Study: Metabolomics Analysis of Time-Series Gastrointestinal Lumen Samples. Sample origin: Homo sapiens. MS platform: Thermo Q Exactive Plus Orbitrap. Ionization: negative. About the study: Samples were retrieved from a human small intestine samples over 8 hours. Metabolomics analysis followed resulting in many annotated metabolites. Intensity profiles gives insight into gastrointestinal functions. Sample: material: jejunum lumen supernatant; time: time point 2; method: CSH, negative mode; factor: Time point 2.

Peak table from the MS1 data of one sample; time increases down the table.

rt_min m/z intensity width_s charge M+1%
4.82 186.1124 5.8e4 6 - -
4.82 137.0258 1.3e5 4 - -
4.82 196.0236 8.8e4 17 - -
4.84 325.1831 2.0e5 9 - -
4.84 264.0155 9.0e4 6 - -
4.84 373.0090 1.6e5 3 - -
4.84 218.9624 8.7e4 6 - -
4.85 142.0187 3.6e5 33 - -
4.85 433.3336 3.3e5 7 - -
4.85 419.3186 2.5e5 4 - -
4.85 311.1675 2.3e5 5 - -
4.85 166.0314 2.0e5 4 - -
4.85 508.3483 1.6e5 3 - -
4.85 226.0896 1.5e5 2 - -
4.85 648.3682 1.1e5 1 - -
4.85 121.0278 1.1e5 6 - -
4.86 449.3109 4.3e5 4 - -
4.86 293.1747 3.0e5 8 - -
4.86 507.3732 2.8e5 4 - -
4.86 393.2833 1.7e5 6 - -
4.86 297.1518 5.7e4 5 - -
4.86 378.2749 2.9e5 6 - -
4.86 143.1061 2.8e5 5 - -
4.86 445.3521 1.6e5 4 - -
4.86 256.2352 1.6e5 3 - -
4.86 391.2723 7.3e4 30 - -
4.86 129.0904 5.6e4 5 - -
4.87 344.1343 2.0e5 3 - -
4.87 230.0478 1.6e5 4 - -
4.87 672.4135 6.6e4 5 - -
4.88 298.1289 1.6e5 6 - -
4.88 220.0189 1.7e5 5 - -
4.88 211.0660 1.2e5 5 - -
4.88 366.9924 5.8e4 6 - -
4.89 450.3130 1.1e5 4 - -
4.89 276.9419 1.1e5 3 - -
4.89 370.8672 1.3e5 3 - -
4.89 157.0142 1.0e5 4 - -
4.89 387.0247 5.5e4 3 - -
4.90 202.9860 1.8e5 11 - -
4.90 215.0811 1.1e5 4 - -
4.90 242.9843 9.9e4 2 - -
4.90 143.0196 5.8e4 12 - -
4.92 268.9003 1.1e5 6 - -
4.93 269.2478 5.9e4 6 - -
4.94 212.0994 1.9e5 3 - -
4.94 287.9103 5.5e4 5 - -
4.94 297.9963 1.4e5 5 - -
4.94 212.0380 1.1e5 4 - -
4.94 157.0854 9.8e4 6 - -
4.94 212.1128 9.1e4 5 - -
4.95 223.0189 2.0e5 65 - -
4.95 400.8699 5.6e4 6 - -
4.95 148.1116 1.7e5 5 - -
4.95 143.0235 5.9e4 2 - -
4.96 116.9709 2.0e5 8 - -
4.96 155.9454 1.8e5 4 - -
4.97 213.1328 1.5e5 8 - -
4.97 639.4276 1.3e5 3 - -
4.97 209.0033 1.3e5 2 - -
4.97 915.5944 1.3e5 2 - -
4.97 212.0448 7.1e4 3 - -
4.98 118.0282 1.5e5 4 - -
4.98 299.0050 1.1e5 4 - -
4.98 364.8878 6.1e4 7 - -
4.99 211.2251 2.4e5 2 - -
4.99 141.0123 9.8e4 3 - -
4.99 194.9873 6.1e4 3 - -
4.99 140.9845 5.6e4 10 - -
5.00 135.0342 2.1e5 6 - -
5.00 240.9445 1.2e5 10 - -
5.00 284.9893 5.6e4 2 - -
5.00 212.0415 1.0e5 5 - -
5.01 215.0669 6.4e4 3 - -
5.01 322.9472 6.3e4 7 - -
5.02 344.9783 5.8e4 9 - -
5.02 330.9988 5.6e4 7 - -
5.02 176.9478 2.9e5 13 - -
5.02 212.9264 2.8e5 4 - -
5.02 171.1376 1.8e5 14 - -
5.02 215.0810 1.0e5 7 - -
5.04 129.0541 6.5e4 13 - -
5.04 135.0341 2.0e5 2 - -
5.04 276.9907 1.4e5 2 - -
5.04 233.9230 1.8e5 10 - -
5.06 445.2199 2.6e5 11 1 22
5.06 218.9624 5.7e4 3 - -
5.06 212.0516 2.6e5 10 - -
5.06 156.9417 2.3e5 3 - -
5.06 116.9269 1.5e5 3 - -
5.06 156.9795 1.0e5 11 - -
5.06 287.9102 9.8e4 4 - -
5.06 156.9958 6.2e4 19 - -
5.06 218.0052 5.9e4 5 - -
5.07 482.3316 2.8e5 3 - -
5.07 135.0342 2.5e5 4 - -
5.07 508.3477 1.9e5 3 - -
5.07 256.2352 1.5e5 4 - -
5.07 236.9703 6.5e4 7 - -
5.08 483.3257 3.9e5 3 1 30
5.08 857.5977 2.9e5 6 - -
5.08 370.2425 1.8e5 2 - -
5.09 433.3336 3.6e5 8 - -
5.09 284.2666 1.6e5 8 - -
5.09 394.2613 1.5e5 3 - -
5.09 833.5430 1.4e5 4 - -
5.09 409.2434 5.9e4 7 - -
5.09 197.0472 2.4e5 7 - -
5.09 213.0211 1.7e5 12 - -
5.09 286.1105 1.4e5 4 - -
5.09 215.0810 7.0e4 3 - -
5.10 445.3521 2.2e5 4 - -
5.10 230.0478 1.8e5 4 - -
5.10 925.4934 6.2e4 3 - -
5.10 419.3184 2.7e5 5 1 23
5.10 701.5574 2.4e5 3 - -
5.10 817.5191 2.1e5 4 - -
5.10 858.6008 1.7e5 3 - -
5.10 749.1686 1.3e5 4 - -
5.10 751.4980 8.1e4 3 - -
5.10 193.8988 5.9e4 4 - -
5.11 832.5385 4.3e5 5 - -
5.11 344.1341 3.8e5 4 - -
5.11 298.1289 3.1e5 5 - -
5.11 135.0343 2.7e5 4 - -
5.11 187.3881 2.5e5 3 - -
5.11 187.6337 2.1e5 4 - -
5.11 187.6387 9.1e4 4 - -
5.11 391.3021 7.9e4 5 - -
5.11 434.3369 7.5e4 7 - -
5.12 166.0314 2.4e5 5 - -
5.12 913.5377 2.0e5 3 1 31
5.12 749.9132 1.6e5 3 - -
5.12 1467.1165 1.4e5 2 - -
5.12 1466.1135 8.9e4 3 - -
5.12 749.1531 1.5e5 3 - -
5.12 215.0668 8.9e4 7 - -
5.12 383.1737 8.6e4 3 - -
5.12 269.0873 6.6e4 5 - -
5.13 171.1012 1.4e5 4 - -
5.13 256.0818 8.0e4 5 - -
5.13 302.0876 5.6e4 2 - -
5.14 423.4195 4.5e5 3 1 42
5.14 316.1029 2.3e5 5 - -
5.14 393.2832 2.2e5 5 - -
5.14 137.0259 2.0e5 3 - -
5.14 843.5815 1.9e5 5 - -
5.14 281.2475 1.8e5 7 - -
5.14 226.0897 1.4e5 4 - -
5.14 391.2721 9.2e4 15 - -
5.14 186.1123 7.6e4 5 - -
5.14 218.0053 7.0e4 10 - -
5.14 114.9346 5.7e4 9 - -
5.14 445.3522 2.7e5 3 - -
5.14 325.1831 1.9e5 3 - -
5.14 577.4129 5.7e4 5 - -
5.15 215.0033 2.6e5 25 - -
5.15 469.2640 2.4e5 8 - -
5.15 262.0200 2.2e5 11 - -
5.15 439.2819 2.1e5 2 - -
5.15 311.1675 2.0e5 16 - -
5.15 370.2427 1.8e5 2 - -
5.15 220.0189 1.6e5 3 - -
5.15 264.0153 6.0e4 2 - -
5.16 508.3476 2.0e5 3 - -
5.16 232.9779 1.7e5 5 - -
5.16 447.2166 1.2e5 9 - -
5.16 201.6722 1.1e5 4 - -
5.17 176.9479 2.8e5 23 - -
5.17 212.0515 2.7e5 11 - -
5.17 156.9419 1.7e5 5 - -
5.17 156.9957 1.3e5 2 - -
5.17 299.0051 1.2e5 12 - -
5.17 334.1054 1.1e5 3 - -
5.17 445.2200 2.7e5 7 - -
5.17 135.0341 2.4e5 3 - -
5.17 175.9516 6.1e4 8 - -
5.18 284.9895 6.0e4 10 - -
5.19 396.9291 1.3e5 3 - -
5.19 210.9303 3.9e5 23 - -
5.19 234.9196 3.1e5 22 - -
5.19 212.0473 1.5e5 9 - -
5.20 212.1040 1.4e5 10 - -
5.20 215.0810 1.2e5 3 - -
5.20 116.0238 9.2e4 6 - -
5.20 143.0235 6.5e4 4 - -
5.20 370.8672 1.1e5 14 - -
5.20 146.9643 1.1e5 3 - -
5.22 143.0196 5.5e4 17 - -
5.22 344.9783 8.3e4 6 - -
5.22 496.8883 5.6e4 4 - -
5.22 236.9703 5.6e4 6 - -
5.23 159.9740 2.2e5 7 - -
5.23 233.9230 1.6e5 7 - -
5.23 366.9922 9.2e4 7 - -
5.23 276.9417 9.1e4 3 - -
5.23 215.0669 7.6e4 2 - -
5.23 396.9291 1.2e5 5 - -
5.24 116.9708 2.0e5 7 - -
5.25 300.9112 1.2e5 8 - -
